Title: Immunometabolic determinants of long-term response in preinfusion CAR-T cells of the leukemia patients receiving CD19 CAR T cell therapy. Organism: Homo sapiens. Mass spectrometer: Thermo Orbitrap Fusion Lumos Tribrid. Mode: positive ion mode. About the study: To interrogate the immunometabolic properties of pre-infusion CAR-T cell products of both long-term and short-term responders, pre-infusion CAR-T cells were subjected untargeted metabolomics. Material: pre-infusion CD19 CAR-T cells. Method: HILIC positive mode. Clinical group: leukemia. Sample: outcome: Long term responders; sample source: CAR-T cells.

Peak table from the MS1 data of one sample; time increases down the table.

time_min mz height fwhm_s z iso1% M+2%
6.31 121.0841 1.3e6 7 - - -
6.32 130.1590 1.1e6 14 - - -
6.33 341.0829 1.4e6 6 1 5 -
6.33 363.0649 1.3e6 7 - - -
6.33 359.1246 1.2e6 13 1 16 4
6.35 197.0492 9.4e6 4 - - -
6.35 349.1272 1.9e6 3 - - -
6.35 371.1092 1.7e6 5 - - -
6.37 265.1119 4.1e6 3 1 12 5
6.37 219.0312 2.2e6 8 - - -
6.40 104.9923 2.8e6 7 - - -
6.40 186.9955 2.0e6 6 1 7 -
6.42 268.9985 1.1e6 5 1 7 12
6.47 188.0918 6.8e6 11 1 8 -
6.52 300.9465 1.1e6 3 1 7 14
6.52 218.9433 7.4e6 7 1 4 14
6.52 156.0421 4.5e6 6 1 5 7
6.54 266.9530 1.1e6 6 - - -
6.55 332.8944 9.5e7 4 1 7 30
6.55 234.9173 9.4e7 4 1 4 22
6.55 136.9401 8.1e7 5 1 2 15
6.55 430.8713 1.7e7 4 1 10 34
6.55 528.8482 1.6e7 4 1 11 42
6.55 316.9204 1.1e7 6 1 6 21
6.55 626.8252 8.6e6 4 1 13 54
6.55 414.8975 4.9e6 5 1 9 28
6.55 512.8742 3.0e6 5 1 9 32
6.55 112.8956 2.9e6 4 - - -
6.55 336.8904 2.7e6 4 1 8 4
6.55 724.8018 2.2e6 2 1 15 52
6.55 308.8500 1.9e6 5 1 9 63
6.55 176.8754 1.7e6 6 - - -
6.55 610.8511 1.6e6 4 1 15 52
6.55 238.9134 1.5e6 4 - - -
6.55 532.8450 1.2e6 4 1 10 11
6.58 112.8959 1.7e6 4 - - -
6.68 199.0012 1.2e6 13 - - -
6.70 74.0964 1.7e6 16 - - -
6.71 113.1072 1.8e6 10 - - -
6.72 126.1364 3.5e6 2 - - -
6.72 136.0617 3.0e6 21 - - -
6.73 80.1309 2.2e6 2 - - -
6.74 204.1229 1.7e6 8 1 12 -
6.77 131.1178 1.1e6 14 - - -
6.78 80.1309 9.2e6 3 1 8 -
6.82 80.1309 2.5e7 3 1 3 -
6.82 170.1003 6.2e6 6 1 6 1
6.83 126.1365 4.9e7 5 1 0 1
6.83 127.1397 2.8e6 5 1 2 -
6.84 80.1310 2.4e7 3 1 5 -
6.85 188.0918 4.0e6 15 1 8 -
6.88 116.0706 1.4e7 4 1 5 -
6.88 305.0845 3.2e6 3 1 13 -
6.88 74.0964 1.7e6 5 - - -
6.89 131.1178 2.2e6 5 1 8 -
6.90 126.0220 3.1e6 3 - - -
6.90 169.9858 2.6e6 4 - - -
6.92 334.1066 4.6e6 3 - - -
6.92 160.0345 2.7e6 3 - - -
6.92 324.0408 2.2e6 2 - - -
6.92 140.0681 1.4e6 2 - - -
6.93 333.9922 1.6e6 5 - - -
6.93 284.9724 1.3e6 3 - - -
6.93 498.1128 1.3e6 2 - - -
6.93 416.1099 1.3e6 2 - - -
6.93 580.1156 1.1e6 2 - - -
6.95 244.9541 5.9e6 6 - - -
6.95 246.9510 2.1e6 7 - - -
6.96 178.2829 4.2e6 5 - - -
6.96 336.9862 1.7e6 8 - - -
6.96 269.0254 1.5e6 9 - - -
6.97 268.9851 9.2e6 8 - - -
6.97 350.9816 2.5e6 8 - - -
6.97 514.9717 1.9e6 8 - - -
6.97 326.9572 1.8e6 8 - - -
6.98 186.9954 4.1e8 9 1 4 1
6.98 104.9923 2.0e8 9 1 2 1
6.98 178.2858 4.9e6 3 - - -
6.98 268.9765 4.4e6 8 - - -
6.98 490.9634 2.3e6 6 - - -
6.98 432.9598 1.4e6 7 - - -
6.98 350.9688 1.4e6 3 - - -
6.99 720.0149 7.3e6 7 1 13 -
6.99 638.0124 5.9e6 6 - - -
6.99 761.5177 3.5e6 7 - - -
6.99 679.5154 3.2e6 6 - - -
6.99 720.5169 2.8e6 8 - - -
6.99 582.9948 1.7e6 5 - - -
6.99 654.9693 1.5e6 6 - - -
6.99 572.9664 1.4e6 8 - - -
6.99 664.9978 1.2e6 8 - - -
6.99 202.0886 1.1e6 5 - - -
7.00 515.0077 3.4e8 8 1 14 3
7.00 597.0109 1.8e8 8 1 15 4
7.00 679.0136 1.0e8 7 1 18 4
7.00 761.0164 6.4e7 7 1 19 5
7.00 254.9829 6.9e6 9 - - -
7.00 408.9604 2.3e6 8 - - -
7.00 161.0185 1.5e6 7 - - -
7.00 84.5570 1.3e6 6 - - -
7.00 75.4470 1.2e6 8 - - -
7.00 268.9986 1.2e9 8 1 7 1
7.00 433.0047 4.6e8 8 1 11 3
7.00 351.0016 4.2e8 8 1 9 2
7.00 75.4456 2.4e6 7 - - -
7.00 500.9923 1.8e6 9 - - -
7.00 638.5136 1.3e6 9 - - -
7.01 418.9892 2.5e6 8 - - -
7.05 625.9855 1.3e6 3 - - -
7.05 707.9882 1.1e6 4 - - -
7.06 178.2847 3.9e6 2 - - -
7.07 202.2165 4.4e6 26 - - -
7.13 136.0617 2.2e6 3 - - -
7.15 189.0048 2.5e6 3 - - -
7.15 167.0228 2.2e6 3 - - -
7.15 140.0681 1.9e6 11 - - -
7.15 271.0080 1.8e6 2 - - -
7.17 611.0820 1.2e6 8 - - -
7.18 365.0729 5.5e6 9 1 12 4
7.18 447.0762 3.9e6 9 1 15 3
7.18 529.0791 1.9e6 8 1 17 12
7.20 283.0699 1.8e7 16 1 8 5
7.21 74.0964 1.2e6 4 - - -
7.22 197.0492 1.2e6 4 - - -
7.22 219.0312 1.2e6 4 - - -
7.26 74.0964 1.3e6 3 - - -
7.33 74.0964 1.4e6 5 - - -
7.36 113.1072 1.2e6 36 - - -
7.37 239.1061 1.0e8 5 1 9 4
7.37 499.1866 1.0e7 3 1 20 8
7.37 477.2046 4.5e6 4 1 22 8
7.37 521.1685 4.1e6 5 1 19 8
7.37 297.1592 2.9e6 4 1 13 4
7.37 543.1505 2.6e6 7 1 18 9
7.37 74.0964 1.6e6 5 - - -
7.37 737.2847 1.2e6 3 1 32 20
7.61 162.1124 2.1e6 8 - - -
7.68 132.0767 1.7e6 7 1 4 -
7.94 365.1054 5.4e7 7 1 14 3
7.94 335.0950 1.8e7 25 1 12 3
7.94 330.1397 2.3e6 28 - - -
8.02 130.1590 1.1e6 22 - - -
8.05 186.2217 1.3e6 149 - - -
8.15 74.0964 1.8e6 43 - - -
8.20 258.1102 1.8e7 8 1 9 1
8.20 280.0921 9.9e6 8 1 9 1
8.20 130.0498 1.7e6 3 - - -
8.21 147.0765 3.0e6 6 1 5 -
8.22 130.0498 2.1e6 4 1 5 -
8.41 216.0631 3.4e6 6 1 6 -
8.41 260.0271 1.5e6 7 1 6 -
8.42 238.0452 3.0e6 7 - - -
8.54 370.0523 6.6e6 6 1 10 2
8.54 392.0343 1.7e6 5 1 8 -
8.55 348.0704 2.6e7 6 1 11 2
8.55 199.0012 1.4e6 31 1 8 -
8.55 364.0654 1.1e6 6 1 10 -
8.55 140.0018 1.1e6 36 - - -
8.57 136.0617 5.6e6 66 1 6 -
8.67 325.0433 3.0e6 5 1 9 2
8.67 347.0252 1.6e6 6 1 10 -
8.67 369.0070 1.2e6 6 1 11 -
8.69 74.0964 1.1e6 5 - - -
8.74 148.0605 2.9e7 2 1 6 1
8.74 371.0363 2.4e6 3 1 11 1
8.75 130.0499 5.7e6 4 1 5 -
8.75 349.0544 4.4e6 4 1 10 2
8.75 84.0444 3.3e6 4 1 5 -
8.75 137.0457 2.3e6 4 1 6 -
8.79 308.0913 5.1e6 6 1 10 4
8.84 280.9643 2.0e6 10 1 5 3
8.84 416.8606 2.0e6 6 1 5 3
8.84 336.8943 1.2e6 7 1 4 -
8.85 98.0712 3.6e6 2 1 4 -
8.96 324.0593 3.2e6 5 1 9 2
8.97 122.0964 1.1e6 99 - - -
9.00 364.0654 6.2e6 5 1 11 2
9.00 386.0472 1.2e6 4 1 11 -
9.05 183.0530 1.6e6 13 1 5 -
9.07 381.1004 4.1e7 5 - - -
9.07 359.1185 1.8e7 4 1 14 3
9.07 179.0551 8.7e6 5 1 7 1
9.07 133.0495 4.6e6 4 1 5 -
9.07 197.0656 3.5e6 4 1 7 -
9.07 330.1397 1.7e6 5 1 13 -
9.07 383.1050 1.3e6 5 - - -
9.09 376.1452 1.7e7 4 1 15 3
9.09 560.0787 3.7e6 4 1 16 4
9.09 115.0389 2.6e6 4 1 5 -
9.09 125.0233 1.9e6 5 1 7 -
9.09 159.1128 1.5e6 42 - - -
9.09 85.0284 1.3e6 4 1 5 -
9.10 382.1036 5.4e6 5 - - -
9.10 500.1376 1.6e6 5 1 17 4
9.12 159.1128 1.6e6 26 - - -
9.13 175.1190 6.7e6 6 1 6 -
9.16 608.0888 1.7e6 4 1 21 5
9.16 142.0264 1.5e6 13 1 2 -
9.27 98.0713 1.1e7 4 1 5 -
9.32 98.0713 1.1e7 4 - - -
9.32 405.0096 1.6e6 3 1 10 3
9.43 184.0734 5.9e6 17 - - -
9.48 98.0713 4.3e6 3 - - -
9.57 98.0712 3.4e6 2 1 13 -
9.59 98.0713 9.3e6 2 1 5 -
9.71 98.0712 3.4e6 3 - - -
9.76 165.0509 1.4e7 2 1 10 15
9.76 142.0349 4.3e6 2 1 3 13
9.76 124.0243 2.6e6 2 1 12 14
9.76 184.0456 2.4e6 2 - - -
9.76 222.0013 2.2e6 2 1 10 14
9.76 200.9967 1.1e6 2 - - -
9.83 98.0712 5.1e6 3 - - -
9.87 199.0012 2.7e6 3 - - -
9.87 184.0456 2.0e6 3 1 9 15
9.87 74.0964 1.2e6 3 - - -
9.87 130.1590 1.1e6 3 - - -
9.92 98.0712 1.6e6 4 - - -
10.15 199.0012 2.5e6 99 1 7 39
11.04 98.0712 1.2e6 4 - - -
11.21 113.1073 3.1e6 58 1 7 -
11.21 87.0917 1.5e6 65 - - -
11.35 98.0712 2.4e6 7 1 4 -
11.45 140.0018 3.7e6 46 - - -
11.45 181.0285 2.6e6 43 - - -
11.45 158.0125 1.3e6 46 - - -
11.46 122.0965 1.6e6 80 - - -
11.47 136.0617 8.5e6 97 - - -
11.47 131.1179 5.1e6 57 - - -
11.47 159.1128 3.4e6 68 - - -
11.47 173.1284 1.7e6 57 - - -
11.47 124.0523 2.1e6 79 1 7 -
11.47 123.0553 1.8e6 133 - - -
11.59 155.9743 1.6e6 49 - - -
11.59 130.1590 1.1e6 49 - - -
11.64 130.1590 1.3e6 3 - - -
11.68 186.2217 5.8e6 10 1 13 -
11.68 202.2165 4.7e6 9 1 9 -
11.71 130.1590 1.8e6 5 1 9 -
11.77 87.0917 1.8e6 9 - - -
11.77 85.0760 1.1e6 9 1 5 -
11.78 98.0712 1.6e7 4 1 5 -
11.82 124.0523 1.5e6 37 - - -
11.91 98.0712 1.6e6 3 - - -
12.11 98.0712 1.4e6 3 1 5 -
12.23 98.0712 1.8e6 3 - - -
12.31 98.0712 2.7e6 3 - - -
12.40 85.0760 1.9e6 4 1 4 -
12.41 98.0712 2.1e6 5 1 5 -
12.48 124.0523 1.1e6 22 - - -
12.74 98.0712 1.9e6 2 - - -
12.79 98.0712 2.8e6 2 - - -
12.84 122.0964 1.6e6 44 - - -
12.88 98.0712 3.9e6 4 1 4 -
12.89 83.0603 1.2e6 13 - - -
12.97 83.0603 1.1e6 2 1 4 -
12.97 98.0712 3.1e6 4 - - -
12.99 122.0964 2.0e6 11 - - -
13.06 85.0760 3.9e6 14 - - -
13.06 98.0712 3.6e6 5 - - -
13.06 83.0603 1.5e6 11 - - -
13.09 122.0964 2.0e6 6 - - -
13.13 98.0712 3.4e6 2 - - -
13.13 113.0709 1.1e6 16 - - -
13.19 122.0964 2.2e6 3 - - -
13.23 122.0964 2.4e6 3 - - -
13.28 122.0964 2.4e6 4 - - -
13.31 83.0603 1.4e6 10 - - -
13.36 122.0964 2.6e6 6 - - -
13.38 85.0760 4.0e6 9 - - -
13.53 98.0712 2.9e6 5 - - -
13.53 83.0603 1.3e6 14 - - -
13.56 74.0964 1.1e6 7 - - -
13.60 122.0964 3.0e6 13 - - -
13.62 83.0603 1.6e6 6 - - -
13.62 101.0709 1.2e6 7 - - -
13.64 98.0712 4.2e6 4 - - -
13.64 113.0709 1.4e6 6 - - -
13.64 81.0447 1.2e6 6 - - -
13.66 74.0964 1.1e6 2 - - -
13.72 122.0964 3.6e6 7 - - -
13.77 83.0603 1.8e6 11 - - -
13.78 98.0712 3.8e6 3 - - -
13.80 130.1590 1.7e6 6 - - -
13.82 74.0964 1.3e6 11 1 5 -
13.86 98.0712 3.7e6 3 - - -
13.89 74.0964 1.2e6 2 - - -
13.92 85.0760 8.8e6 2 1 4 -
13.92 98.0712 6.9e6 2 1 4 -
13.92 83.0603 2.7e6 2 - - -
13.92 113.0709 2.2e6 3 - - -
13.92 101.0709 1.8e6 2 - - -
13.92 81.0447 1.7e6 3 - - -
13.92 140.0818 1.5e6 2 - - -
13.92 99.0552 1.5e6 3 - - -
13.94 74.0964 1.4e6 6 - - -
13.96 130.1590 2.3e6 9 - - -
13.98 83.0603 2.0e6 9 1 3 -
14.01 130.1590 2.3e6 3 - - -
14.01 97.0760 1.2e6 13 - - -
14.01 100.0756 1.1e6 30 - - -
14.06 98.0712 3.2e6 4 - - -
14.07 113.0709 1.3e6 4 - - -
14.08 130.1590 2.4e6 6 - - -
14.15 83.0603 1.4e6 4 - - -
14.20 83.0603 1.5e6 3 - - -
14.25 100.0756 1.3e6 25 - - -
14.26 130.1590 2.8e6 5 - - -
14.26 98.0712 1.8e6 3 - - -
14.27 101.0709 1.2e6 3 - - -
14.28 83.0603 2.1e6 10 - - -
14.28 113.0709 1.6e6 2 1 6 -
14.33 130.1590 2.9e6 5 - - -
14.34 126.1025 1.1e6 2 - - -
14.46 83.0603 2.2e6 7 - - -
14.46 99.0552 1.6e6 9 - - -
14.46 97.0760 1.3e6 16 - - -
14.51 113.0708 2.0e6 6 1 4 -
14.56 98.0712 3.3e6 3 - - -
14.56 83.0603 2.3e6 7 - - -
14.56 97.0760 1.4e6 3 1 6 5
14.56 110.0712 1.1e6 11 - - -
14.59 130.1590 3.2e6 16 - - -
14.60 113.0708 1.4e6 2 - - -
14.60 97.0760 1.2e6 4 - - -
14.68 83.0603 2.0e6 10 - - -
14.68 113.0709 1.8e6 11 - - -
14.68 99.0552 1.3e6 8 - - -
14.73 130.1590 3.4e6 6 - - -
14.74 100.0756 1.4e6 22 - - -
14.81 85.0760 7.0e6 5 1 5 -
14.81 101.0709 1.6e6 5 - - -
14.81 110.0712 1.2e6 5 - - -
14.82 130.1590 3.4e6 3 - - -
14.85 98.0712 5.8e6 2 1 5 27
14.85 83.0603 2.7e6 5 - - -
14.85 97.0760 1.5e6 13 - - -
14.85 140.0818 1.3e6 2 - - -
14.93 101.0709 1.1e6 6 - - -
14.93 81.0446 1.1e6 5 - - -
14.93 110.0712 1.1e6 5 - - -
14.94 202.2165 9.5e6 87 - - -
14.97 122.0964 7.6e6 66 - - -
